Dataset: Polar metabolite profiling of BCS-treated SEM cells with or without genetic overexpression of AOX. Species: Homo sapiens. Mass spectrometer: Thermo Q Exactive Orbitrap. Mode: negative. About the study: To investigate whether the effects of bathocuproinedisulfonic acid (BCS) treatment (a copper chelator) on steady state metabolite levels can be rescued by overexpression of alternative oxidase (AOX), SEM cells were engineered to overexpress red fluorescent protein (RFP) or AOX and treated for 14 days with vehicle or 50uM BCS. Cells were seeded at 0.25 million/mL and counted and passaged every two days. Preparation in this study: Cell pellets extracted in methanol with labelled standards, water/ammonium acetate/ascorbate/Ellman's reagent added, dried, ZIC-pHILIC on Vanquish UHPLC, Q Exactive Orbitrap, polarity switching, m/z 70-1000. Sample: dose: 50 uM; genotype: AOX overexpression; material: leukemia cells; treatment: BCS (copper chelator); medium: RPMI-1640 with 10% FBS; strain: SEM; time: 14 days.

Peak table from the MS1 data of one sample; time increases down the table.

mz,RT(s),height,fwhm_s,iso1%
322.021,541,9.0e5,13,-
419.009,541,8.0e4,36,-
534.077,541,6.8e4,35,-
174.992,542,1.3e6,9,-
234.991,542,9.4e5,4,-
437.019,542,6.9e5,4,-
349.043,542,4.7e5,4,-
351.102,543,2.9e5,26,14
351.093,543,2.5e5,25,-
489.068,543,1.1e5,12,-
359.089,543,1.1e5,34,-
157.014,543,9.3e5,7,-
456.086,543,4.0e5,13,-
83.014,545,1.3e6,35,-
175.270,545,7.3e5,18,-
354.064,545,3.9e5,16,-
117.008,548,8.6e5,12,-
522.087,548,5.7e5,9,-
498.042,548,4.4e5,4,-
521.997,548,3.3e5,4,-
386.113,549,7.0e4,31,-
393.013,549,9.2e5,29,-
565.037,549,4.6e5,19,-
523.092,549,4.0e5,4,-
256.236,551,5.4e5,4,-
272.089,551,4.3e5,45,-
325.184,551,3.4e5,4,-
351.012,552,2.7e5,29,-
175.966,552,6.7e5,6,-
549.057,552,4.5e5,30,-
487.200,552,4.2e5,4,-
346.041,552,3.2e5,4,-
577.031,552,3.2e5,4,-
377.005,553,9.6e4,28,-
434.970,553,5.7e4,12,-
157.014,554,1.1e6,9,-
346.058,554,4.0e5,7,-
333.066,554,3.7e5,4,-
394.017,555,1.1e5,28,-
536.078,555,2.8e5,4,-
